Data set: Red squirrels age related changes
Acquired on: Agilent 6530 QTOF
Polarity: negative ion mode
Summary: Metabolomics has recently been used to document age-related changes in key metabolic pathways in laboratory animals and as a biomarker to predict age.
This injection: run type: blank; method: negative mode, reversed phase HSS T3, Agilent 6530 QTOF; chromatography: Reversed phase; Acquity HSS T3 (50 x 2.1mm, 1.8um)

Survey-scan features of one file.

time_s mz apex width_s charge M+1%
1495 673.461 1.5e3 5 1 61
1495 857.545 1.3e3 6 - -
1496 862.550 3.8e3 5 1 52
1496 940.550 3.1e3 5 1 57
1496 934.534 1.5e3 10 1 68
1496 824.580 1.5e3 5 1 48
1497 736.528 4.4e3 5 1 54
1497 777.613 2.6e3 4 - -
1497 134.865 1.9e3 19 - -
1498 827.627 5.0e3 7 - -
1498 828.593 4.5e3 6 - -
1498 906.584 4.0e3 6 1 57
1498 659.489 2.2e3 9 1 50
1498 649.461 1.7e3 8 1 53
1498 348.953 1.3e3 6 - -
1499 829.586 2.3e3 7 - -
1499 946.579 8.7e3 5 1 53
1500 868.564 6.0e3 5 1 52
1500 609.473 1.3e3 7 1 38
1500 362.947 2.7e3 9 1 35
1500 858.533 2.1e3 5 1 64
1500 203.972 2.0e3 10 - -
1500 936.549 1.5e3 5 1 70
1501 163.898 3.4e3 8 - -
1501 599.447 1.9e3 5 - -
1501 134.891 1.7e3 15 - -
1501 165.894 1.4e3 9 - -
1501 164.925 1.4e3 13 - -
1501 348.948 1.3e3 4 - -
1501 842.591 3.4e3 5 1 61
1501 231.931 3.1e3 13 - -
1501 218.954 3.1e3 11 - -
1501 119.908 2.8e3 7 - -
1501 121.905 1.3e3 7 - -
1502 814.595 5.5e3 4 1 51
1502 789.611 3.0e3 5 - -
1502 966.564 1.6e3 4 1 60
1502 882.590 1.2e3 6 1 62
1503 990.566 2.0e3 5 1 60
1503 912.556 2.1e3 5 1 49
1503 984.550 1.5e3 5 1 52
1504 726.542 2.5e3 9 1 45
1506 762.555 2.8e3 5 1 58
1506 834.533 4.7e3 8 1 49
1506 738.530 2.1e3 7 1 36
1508 770.562 2.2e3 6 - -
1509 833.586 8.0e3 5 - -
1509 712.529 4.7e3 4 1 49
1510 776.558 3.2e3 5 1 69
1510 132.941 1.6e3 21 - -
1510 771.564 1.3e3 4 1 41
1510 750.544 7.8e3 5 1 42
1511 103.938 1.4e3 5 - -
1511 916.537 3.2e3 8 1 64
1511 810.530 2.8e3 6 1 52
1512 147.927 1.9e3 28 - -
1512 635.489 3.4e3 4 1 40
1512 625.461 3.0e3 5 1 45
1512 960.550 1.7e3 10 1 61
1513 853.644 4.7e3 7 - -
1513 600.513 4.4e3 6 1 42
1513 800.624 2.5e3 8 1 52
1513 967.569 2.5e3 10 - -
1513 395.389 2.1e3 4 1 29
1513 132.938 1.4e3 3 - -
1514 922.594 1.7e3 3 - -
1514 826.595 1.3e3 5 1 68
1514 948.593 4.4e3 6 1 61
1514 171.945 1.8e3 43 - -
1515 764.580 5.5e3 5 1 42
1515 792.559 3.2e3 6 1 53
1515 870.577 2.7e3 6 1 56
1515 815.627 2.2e3 6 1 58
1516 102.953 1.4e3 3 - -
1516 788.581 6.2e3 5 1 53
1516 966.565 4.0e3 11 - -
1516 203.972 2.7e3 38 - -
1516 159.947 1.9e3 32 - -
1517 231.931 3.0e3 46 - -
1517 838.595 2.8e3 6 - -
1517 173.958 6.1e3 10 - -
1518 818.590 8.1e3 6 1 56
1518 362.946 3.8e3 17 1 34
1518 700.527 3.7e3 5 1 50
1518 487.306 1.3e3 42 - -
1518 886.571 2.7e3 8 - -
1518 890.560 1.5e3 9 - -
1518 808.560 1.5e3 7 1 59
1519 348.951 2.2e3 8 - -
1519 802.569 1.3e3 11 - -
1519 428.186 1.3e3 11 - -
1520 102.948 2.1e3 5 - -
1520 348.947 2.0e3 3 - -
1520 205.840 1.7e3 6 - -
1520 242.943 1.5e3 56 - -
1520 956.551 1.4e3 6 - -
1521 864.609 1.6e3 6 1 46
1521 207.923 1.9e3 9 - -
1521 862.584 1.9e3 6 1 58
1521 155.865 1.5e3 7 - -
1521 352.917 1.3e3 9 - -
1522 833.523 3.9e3 20 - -
1522 102.944 1.9e3 7 - -
1522 153.869 2.6e3 8 - -
1523 841.638 3.7e3 6 1 62
1523 842.537 2.8e3 3 1 62
1523 348.952 2.1e3 6 - -
1524 780.567 1.5e3 7 1 56
1524 790.597 8.2e3 6 1 54
1524 914.567 3.0e3 8 1 56
1524 982.550 1.6e3 8 - -
1525 992.582 3.9e3 8 1 61
1525 675.477 3.1e3 5 1 48
1525 685.505 3.9e3 4 1 48
1525 942.557 2.7e3 12 1 74
1526 986.563 1.7e3 8 1 59
1526 768.554 4.5e3 4 1 56
1526 826.640 3.6e3 5 1 60
1526 840.612 3.5e3 14 - -
1526 702.540 1.3e3 4 - -
1527 859.605 4.1e3 6 - -
1527 147.927 1.5e3 7 - -
1527 636.557 2.8e3 4 1 47
1528 880.607 6.8e3 6 1 50
1528 626.528 1.9e3 5 - -
1528 870.578 1.4e3 7 - -
1528 838.596 6.4e3 5 1 50
1528 906.582 1.6e3 6 1 60
1528 948.594 1.5e3 4 1 55
1529 102.947 1.7e3 3 - -
1529 871.614 6.6e3 7 1 52
1529 661.505 5.1e3 6 1 44
1530 651.477 8.9e3 6 1 44
1530 793.599 5.5e3 7 1 50
1530 850.474 1.6e3 5 - -
1530 890.579 1.3e3 9 - -
1531 818.534 7.5e3 5 1 58
1531 861.569 2.4e3 11 1 62
1531 820.553 1.3e3 5 1 40
1531 939.602 2.7e3 7 1 61
1531 808.511 2.2e3 4 1 43
1532 864.604 2.6e3 6 1 51
1532 886.530 2.6e3 5 - -
1532 131.047 1.8e3 18 - -
1532 859.562 1.4e3 6 - -
1532 868.604 1.3e3 6 1 61
1532 806.594 8.8e3 5 1 47
1532 597.305 1.7e3 34 - -
1532 348.946 1.5e3 7 - -
1533 874.581 2.5e3 6 1 60
1533 852.654 2.2e3 6 1 64
1533 880.589 1.3e3 2 - -
1534 814.598 4.8e3 6 1 52
1535 882.600 2.1e3 7 - -
1535 164.916 1.6e3 3 - -
1535 794.539 3.3e3 5 1 47
1535 844.608 3.2e3 7 1 59
1535 862.533 1.6e3 4 - -
1536 153.868 2.9e3 13 - -
1537 834.538 1.6e3 6 1 36
1537 885.562 1.4e3 10 - -
1537 601.462 3.1e3 5 1 50
1537 207.923 1.8e3 6 - -
1537 916.583 1.7e3 5 - -
1538 866.626 2.0e3 6 1 63
1538 173.958 4.3e3 4 - -
1538 102.943 2.4e3 14 - -
1539 164.924 1.7e3 5 - -
1540 908.602 4.6e3 4 1 46
1540 776.560 4.6e3 6 1 49
1540 977.585 1.5e3 5 - -
1540 976.582 1.5e3 5 - -
1541 159.950 2.1e3 5 - -
1541 899.617 1.7e3 8 - -
1542 965.619 2.8e3 12 1 63
1542 915.591 2.4e3 12 1 75
1542 959.598 1.5e3 8 - -
1542 819.615 6.9e3 11 1 60
1543 752.560 3.5e3 6 1 49
1544 959.582 1.3e3 5 - -
1544 129.936 8.1e3 79 - -
1544 918.557 3.1e3 7 1 55
1545 744.555 6.7e3 5 1 52
1545 890.572 3.7e3 9 1 50
1545 816.613 3.0e3 7 1 65
1545 962.567 1.6e3 7 1 61
1545 794.567 1.5e3 8 1 54
1546 882.624 7.6e3 6 1 59
1546 968.581 4.3e3 8 1 54
1546 950.607 1.9e3 6 1 52
1546 872.592 1.6e3 3 - -
1546 958.563 1.4e3 10 - -
1546 728.559 1.2e3 6 1 51
1547 115.955 1.6e3 94 - -
1548 164.919 1.5e3 10 - -
1550 941.606 4.1e3 8 1 76
1550 859.540 1.6e3 19 - -
1550 866.627 3.2e3 7 1 54
1550 985.616 2.0e3 8 1 57
1550 981.603 2.0e3 8 - -
